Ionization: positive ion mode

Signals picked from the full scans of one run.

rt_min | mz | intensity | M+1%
7.92 | 102.515 | 4.6e0 | -
7.93 | 186.961 | 3.9e1 | -
7.93 | 169.979 | 1.3e1 | -
7.96 | 112.963 | 1.5e1 | -
7.97 | 283.252 | 1.1e1 | -
7.97 | 111.985 | 2.2e1 | -
7.97 | 568.335 | 1.6e1 | -
7.97 | 143.964 | 1.6e1 | -
7.97 | 243.890 | 6.6e0 | -
7.98 | 102.094 | 2.6e1 | -
7.98 | 140.989 | 9.1e0 | -
7.98 | 607.316 | 8.8e0 | -
7.99 | 169.981 | 1.6e1 | -
7.99 | 100.011 | 8.1e0 | -
8.00 | 550.315 | 3.0e1 | -
8.00 | 113.022 | 9.1e0 | -
8.01 | 110.019 | 2.6e1 | -
8.01 | 159.967 | 1.5e1 | -
8.02 | 547.289 | 6.1e0 | -
8.02 | 655.238 | 5.1e0 | -
8.03 | 201.011 | 3.3e1 | -
8.03 | 679.249 | 9.1e0 | -
8.03 | 301.264 | 2.5e1 | -
8.04 | 140.962 | 8.1e0 | -
8.06 | 100.510 | 1.6e1 | -
8.06 | 171.999 | 1.0e1 | -
8.07 | 184.993 | 1.2e1 | -
8.07 | 283.242 | 5.1e0 | -
8.08 | 182.989 | 3.9e1 | -
8.09 | 169.984 | 2.0e1 | -
8.10 | 113.019 | 1.1e1 | -
8.12 | 115.970 | 2.3e1 | -
8.12 | 569.178 | 8.1e0 | -
8.13 | 100.014 | 8.0e0 | -
8.13 | 153.956 | 6.7e0 | -
8.13 | 145.967 | 6.1e0 | -
8.14 | 275.899 | 5.1e0 | -
8.14 | 182.985 | 4.3e1 | -
8.16 | 145.929 | 9.1e0 | -
8.17 | 186.965 | 4.3e1 | -
8.17 | 110.022 | 3.0e1 | -
8.17 | 241.892 | 1.9e1 | -
8.19 | 112.961 | 1.4e1 | -
8.19 | 125.966 | 6.1e0 | -
8.19 | 228.203 | 2.0e1 | -
8.21 | 107.071 | 6.8e0 | -
8.22 | 201.011 | 3.8e1 | -
8.22 | 185.992 | 1.7e1 | -
8.22 | 153.011 | 8.1e0 | -
8.22 | 287.899 | 4.1e0 | -
8.23 | 102.096 | 2.2e1 | -
8.23 | 193.163 | 7.1e0 | -
8.24 | 182.991 | 4.0e1 | -
8.24 | 159.967 | 1.2e1 | -
8.26 | 114.971 | 1.2e1 | -
8.26 | 127.973 | 5.1e0 | -
8.27 | 102.132 | 5.6e0 | -
8.28 | 110.969 | 4.8e0 | -
8.29 | 117.965 | 8.3e0 | -
8.30 | 201.015 | 4.1e1 | -
8.30 | 115.966 | 2.2e1 | -
8.30 | 111.523 | 2.0e1 | -
8.30 | 117.937 | 7.1e0 | -
8.30 | 101.013 | 5.1e0 | -
8.31 | 102.008 | 5.1e0 | -
8.32 | 139.990 | 2.9e1 | -
8.32 | 185.989 | 2.2e1 | -
8.33 | 158.004 | 1.0e1 | -
8.34 | 201.010 | 3.2e1 | -
8.34 | 183.975 | 5.0e0 | -
8.35 | 140.999 | 1.2e1 | -
8.35 | 124.962 | 5.1e0 | -
8.35 | 155.003 | 4.1e1 | -
8.36 | 155.972 | 5.6e0 | -
8.37 | 102.093 | 2.4e1 | -
8.37 | 137.991 | 9.8e0 | -
8.40 | 117.962 | 1.0e1 | -
8.41 | 169.984 | 2.2e1 | -
8.41 | 236.942 | 1.1e1 | -
8.41 | 129.960 | 9.1e0 | -
8.41 | 427.120 | 6.1e0 | -
8.42 | 185.992 | 2.2e1 | -
8.42 | 126.964 | 6.1e0 | -
8.43 | 154.999 | 3.7e1 | -
8.46 | 102.095 | 2.8e1 | -
8.46 | 112.521 | 1.1e1 | -
8.46 | 182.990 | 4.1e1 | -
8.46 | 112.960 | 1.5e1 | -
8.46 | 100.019 | 5.2e0 | -
8.48 | 130.972 | 4.2e1 | -
8.48 | 114.975 | 1.0e1 | -
8.49 | 159.971 | 1.4e1 | -
8.49 | 112.953 | 5.3e0 | -
8.50 | 169.980 | 1.6e1 | -
8.50 | 142.969 | 1.4e1 | -
8.50 | 158.013 | 1.2e1 | -
8.50 | 102.035 | 6.1e0 | -
8.51 | 243.892 | 7.6e0 | -
8.51 | 129.956 | 6.1e0 | -
8.52 | 185.983 | 1.7e1 | -
8.52 | 107.072 | 5.1e0 | -
8.53 | 130.968 | 4.3e1 | 12
8.53 | 145.932 | 8.7e0 | -
8.53 | 109.023 | 5.1e0 | -
8.55 | 201.014 | 3.4e1 | -
8.55 | 115.969 | 1.9e1 | -
8.55 | 153.986 | 9.9e0 | -
8.55 | 112.517 | 8.1e0 | -
8.55 | 183.995 | 4.9e0 | -
8.56 | 241.894 | 1.5e1 | -
8.63 | 138.971 | 6.1e0 | -
8.64 | 111.983 | 1.7e1 | -
8.64 | 114.971 | 1.2e1 | -
8.64 | 113.019 | 1.1e1 | -
8.65 | 111.986 | 2.5e1 | -
8.65 | 172.001 | 1.2e1 | -
8.65 | 236.946 | 8.1e0 | -
8.66 | 201.010 | 3.0e1 | -
8.66 | 113.012 | 8.1e0 | -
8.67 | 155.002 | 3.9e1 | -
8.67 | 153.988 | 5.1e0 | -
8.67 | 100.958 | 4.7e0 | -
8.68 | 241.890 | 1.7e1 | -
8.68 | 117.939 | 5.1e0 | -
8.71 | 140.996 | 1.0e1 | -
8.72 | 115.971 | 1.6e1 | -
8.73 | 258.894 | 1.5e1 | -
8.73 | 117.961 | 1.0e1 | -
8.74 | 126.959 | 8.2e0 | -
8.76 | 111.521 | 2.0e1 | -
8.76 | 258.898 | 1.7e1 | -
8.78 | 182.988 | 4.1e1 | -
8.78 | 147.976 | 4.1e0 | -
8.79 | 165.986 | 9.1e0 | -
8.79 | 303.878 | 7.1e0 | -
8.80 | 115.969 | 2.1e1 | -
8.80 | 112.963 | 1.5e1 | -
8.80 | 114.976 | 1.3e1 | -
8.81 | 102.095 | 2.9e1 | -
8.81 | 159.970 | 1.6e1 | -
8.82 | 113.014 | 9.1e0 | -
8.82 | 138.976 | 5.1e0 | -
8.83 | 201.014 | 3.3e1 | -
8.84 | 185.988 | 1.8e1 | -
8.85 | 111.989 | 2.0e1 | -
8.85 | 113.018 | 9.1e0 | -
8.87 | 258.893 | 1.3e1 | -
8.87 | 243.889 | 7.1e0 | -
8.88 | 184.991 | 1.7e1 | -
8.88 | 101.011 | 5.0e0 | -
8.89 | 102.095 | 2.4e1 | -
8.89 | 241.888 | 1.7e1 | -
8.89 | 143.047 | 7.1e0 | -
8.89 | 126.964 | 5.1e0 | -
8.90 | 186.961 | 4.1e1 | -
8.90 | 112.965 | 1.4e1 | -
8.90 | 141.000 | 8.7e0 | -
8.90 | 149.957 | 8.1e0 | -
8.90 | 236.950 | 5.1e0 | -
8.90 | 139.990 | 2.8e1 | -
8.90 | 117.970 | 5.3e0 | -
8.91 | 143.981 | 7.4e0 | -
8.91 | 130.012 | 5.1e0 | -
8.91 | 260.903 | 4.6e0 | -
8.92 | 112.522 | 1.3e1 | -
8.93 | 241.880 | 1.9e1 | -
8.93 | 156.971 | 1.3e1 | -
8.93 | 125.971 | 6.1e0 | -
8.94 | 101.074 | 6.1e0 | -
8.94 | 113.021 | 6.1e0 | -
8.95 | 142.965 | 1.3e1 | -
8.95 | 126.952 | 5.1e0 | -
8.96 | 114.974 | 1.1e1 | -
8.97 | 139.991 | 2.2e1 | -
8.98 | 182.985 | 4.2e1 | -
8.98 | 169.977 | 2.0e1 | -
8.98 | 158.010 | 1.2e1 | -
8.98 | 102.032 | 7.1e0 | -
8.99 | 221.055 | 5.1e0 | -
9.00 | 790.385 | 1.6e1 | -
9.00 | 488.253 | 9.1e0 | -
9.00 | 107.075 | 5.1e0 | -
9.00 | 110.519 | 5.1e0 | -
9.01 | 366.043 | 1.3e1 | -
9.01 | 142.954 | 9.3e0 | -
9.01 | 291.211 | 5.1e0 | -
9.01 | 111.524 | 2.2e1 | -
9.01 | 113.017 | 1.4e1 | -
9.01 | 440.100 | 7.1e0 | -
9.01 | 202.018 | 6.1e0 | -
9.01 | 126.967 | 6.1e0 | -
9.01 | 119.055 | 5.1e0 | -
9.02 | 486.095 | 2.2e1 | -
9.02 | 260.018 | 6.1e0 | -
9.02 | 243.889 | 6.1e0 | -
9.03 | 121.069 | 3.8e1 | -
9.03 | 122.069 | 4.1e0 | -
9.04 | 389.190 | 2.8e1 | -
9.05 | 115.969 | 2.3e1 | -
9.05 | 185.992 | 1.7e1 | -
